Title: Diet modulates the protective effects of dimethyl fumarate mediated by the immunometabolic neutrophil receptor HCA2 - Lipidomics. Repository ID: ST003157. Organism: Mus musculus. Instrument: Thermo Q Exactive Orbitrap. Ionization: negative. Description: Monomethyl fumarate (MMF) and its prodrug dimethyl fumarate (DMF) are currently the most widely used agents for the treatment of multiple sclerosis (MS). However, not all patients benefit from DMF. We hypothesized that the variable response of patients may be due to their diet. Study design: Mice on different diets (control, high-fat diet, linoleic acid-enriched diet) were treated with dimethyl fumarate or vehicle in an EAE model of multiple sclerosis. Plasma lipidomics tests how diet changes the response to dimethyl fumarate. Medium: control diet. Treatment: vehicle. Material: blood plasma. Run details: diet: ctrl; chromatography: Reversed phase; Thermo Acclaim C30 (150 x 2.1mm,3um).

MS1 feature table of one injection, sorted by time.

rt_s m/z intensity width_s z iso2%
258 541.334 4.5e4 18 - -
260 522.320 1.2e5 11 1 -
260 873.516 1.2e5 11 - -
260 710.980 3.3e4 9 - -
263 554.383 4.3e5 11 1 6
263 481.299 2.4e5 9 1 -
263 650.366 2.3e5 11 1 -
263 718.353 1.8e5 11 1 -
263 854.327 8.2e4 18 1 -
263 467.374 4.5e4 11 - -
263 690.359 4.0e4 10 - -
263 626.405 4.0e4 9 - -
263 1034.331 3.6e4 10 - -
263 1126.277 3.1e4 17 - -
263 758.345 3.0e4 9 - -
265 464.314 6.3e5 9 1 -
265 494.362 4.5e5 13 1 -
265 463.289 2.5e5 9 1 -
265 981.130 1.9e5 9 1 -
265 786.341 9.3e4 13 1 -
265 524.336 8.2e4 8 - -
265 297.280 8.1e4 13 1 -
265 922.315 6.1e4 13 - -
265 485.069 5.5e4 9 - -
265 651.340 5.1e4 18 - -
265 622.370 4.1e4 12 - -
265 998.120 4.0e4 9 - -
265 1058.291 3.8e4 18 - -
265 532.302 3.5e4 8 - -
265 520.377 3.3e4 13 - -
265 580.399 2.9e4 8 - -
267 1046.676 6.3e4 9 1 -
267 974.565 4.5e4 7 1 -
269 466.331 2.9e5 11 1 6
269 565.448 5.2e4 18 - -
269 299.259 3.6e4 19 - -
269 444.316 3.5e4 6 - -
271 722.463 7.4e4 11 1 -
271 776.515 5.8e4 16 1 -
271 727.444 4.9e4 7 - -
271 511.346 4.6e4 9 - -
271 662.442 2.8e4 11 - -
273 613.328 6.5e4 10 1 -
274 569.302 2.0e5 14 1 -
274 637.289 9.5e4 12 1 -
274 705.277 8.9e4 14 1 -
274 773.265 7.4e4 14 1 -
274 670.446 5.9e4 9 - -
274 586.292 3.8e4 12 - -
276 591.464 4.7e5 11 1 -
276 423.327 1.5e5 9 - -
276 613.446 1.3e5 11 - -
276 452.279 4.5e4 9 - -
278 559.273 5.2e4 12 - -
278 909.240 4.5e4 12 - -
279 477.305 6.4e5 12 1 -
279 564.936 9.6e4 20 - -
279 632.924 5.4e4 31 - -
279 700.913 4.6e4 31 - -
279 528.909 3.4e4 21 - -
279 514.893 2.8e4 25 - -
282 929.580 5.4e5 10 1 -
282 994.591 4.7e5 8 1 -
282 977.601 3.6e5 8 1 -
282 463.289 2.9e5 10 1 -
282 1165.684 2.3e5 8 1 -
282 709.433 1.8e5 10 1 -
282 665.356 1.6e5 16 1 -
282 547.958 1.5e5 19 - -
282 1225.778 1.5e5 7 - -
282 340.211 9.5e4 8 - -
282 545.292 9.3e4 7 - -
282 701.428 9.1e4 8 - -
282 311.169 7.7e4 20 - -
282 677.404 6.8e4 8 - -
282 687.338 5.6e4 17 - -
282 536.885 5.2e4 12 - -
282 510.881 5.0e4 17 - -
282 409.311 4.8e4 12 - -
282 434.972 4.4e4 10 - -
282 724.874 4.1e4 27 - -
282 589.946 4.1e4 17 - -
282 657.934 3.8e4 22 - -
282 481.332 3.8e4 17 - -
282 351.012 3.7e4 17 - -
282 802.562 3.7e4 24 - -
282 384.935 3.5e4 14 - -
282 366.985 3.5e4 31 - -
282 429.151 3.3e4 17 - -
282 651.447 3.3e4 12 - -
282 326.188 3.2e4 17 - -
282 435.348 3.1e4 14 - -
282 510.965 3.0e4 19 - -
282 738.889 3.0e4 9 - -
283 355.158 3.6e5 10 1 -
283 315.042 3.5e5 17 1 -
283 1027.662 3.3e5 9 1 -
283 588.898 2.9e5 12 1 -
283 520.910 2.9e5 12 - -
283 293.176 2.6e5 15 1 -
283 344.998 2.0e5 15 1 -
283 656.886 1.6e5 10 - -
283 378.153 1.4e5 15 1 -
283 534.926 1.3e5 15 - -
283 475.328 1.2e5 10 - -
283 602.914 1.1e5 12 - -
283 255.233 9.0e4 10 - -
283 683.933 8.9e4 17 - -
283 751.920 8.7e4 10 - -
283 452.923 8.6e4 15 - -
283 609.473 7.2e4 10 - -
283 604.872 5.6e4 12 - -
283 670.902 5.4e4 20 - -
283 819.908 5.3e4 16 - -
283 578.869 5.2e4 15 - -
283 466.939 3.7e4 13 - -
283 343.984 3.6e4 17 - -
283 963.584 3.4e4 12 - -
283 316.948 2.8e4 20 - -
286 515.329 4.5e5 13 1 -
286 361.163 3.0e5 15 1 -
286 528.349 1.3e5 11 - -
286 342.000 1.1e5 19 - -
286 459.327 9.3e4 13 1 -
286 947.590 7.4e4 16 1 -
286 747.528 3.6e4 13 - -
286 265.148 3.6e4 13 - -
286 725.922 3.3e4 12 - -
286 609.342 3.3e4 15 - -
288 708.489 3.1e5 7 1 -
288 281.249 2.0e5 7 1 -
288 664.382 1.6e5 12 1 -
288 615.945 1.1e5 15 - -
288 800.358 1.0e5 9 1 -
288 441.088 9.7e4 13 1 -
288 936.333 8.8e4 9 - -
288 834.552 7.6e4 19 1 -
288 311.296 7.1e4 13 - -
288 825.150 6.1e4 10 - -
288 485.211 5.7e4 9 - -
288 1072.307 5.4e4 10 - -
288 457.083 5.2e4 43 - -
288 690.398 4.6e4 10 - -
288 311.202 3.6e4 17 - -
290 622.409 2.4e5 13 1 -
290 562.388 1.8e5 10 1 -
290 732.370 1.4e5 12 1 -
290 868.345 8.6e4 9 1 -
290 701.527 8.0e4 6 - -
290 1004.320 6.8e4 9 - -
290 734.506 5.5e4 9 - -
290 1142.688 5.4e4 6 - -
290 496.949 5.2e4 14 - -
290 729.179 4.8e4 6 - -
290 351.134 3.1e4 19 - -
290 393.263 3.0e4 8 - -
293 880.618 9.5e4 7 1 -
293 639.431 4.5e4 14 - -
293 858.551 3.1e4 8 - -
295 433.332 3.1e4 39 - -
296 752.516 1.4e5 6 - -
296 832.537 5.2e4 9 - -
299 987.620 3.4e5 10 1 -
299 760.521 2.0e5 5 - -
300 1157.561 4.7e5 6 - -
300 713.293 2.3e5 10 - -
300 900.278 2.2e5 9 - -
300 595.263 2.0e5 9 - -
300 293.176 1.6e5 12 - -
301 523.263 6.4e5 10 1 35
301 1021.587 6.1e5 7 1 -
301 1089.574 5.3e5 6 - -
301 805.242 4.2e5 10 1 -
301 1225.548 2.5e5 6 - -
301 593.479 2.5e5 18 - -
301 849.267 2.0e5 9 - -
301 659.238 1.9e5 7 - -
301 1293.536 1.8e5 6 - -
303 491.320 5.2e5 7 - -
303 873.230 4.4e5 10 - -
303 1009.205 3.3e5 9 - -
303 832.290 2.6e5 9 - -
303 300.005 1.7e5 9 - -
303 917.257 1.5e5 12 - -
305 941.218 2.4e5 10 - -
305 781.282 1.8e5 10 - -
305 645.306 1.4e5 10 - -
305 341.999 1.2e5 25 - -
308 752.515 1.4e5 7 - -
308 594.483 1.0e5 9 - -
308 540.331 6.0e4 23 - -
311 780.204 5.0e4 19 - -
313 978.596 3.9e5 10 1 -
313 1005.633 3.3e5 9 - -
313 862.606 3.1e5 10 1 -
313 509.331 1.3e5 7 - -
313 911.570 1.1e5 8 - -
313 344.005 6.1e4 17 - -
315 722.504 1.3e5 9 - -
315 937.583 9.2e4 9 - -
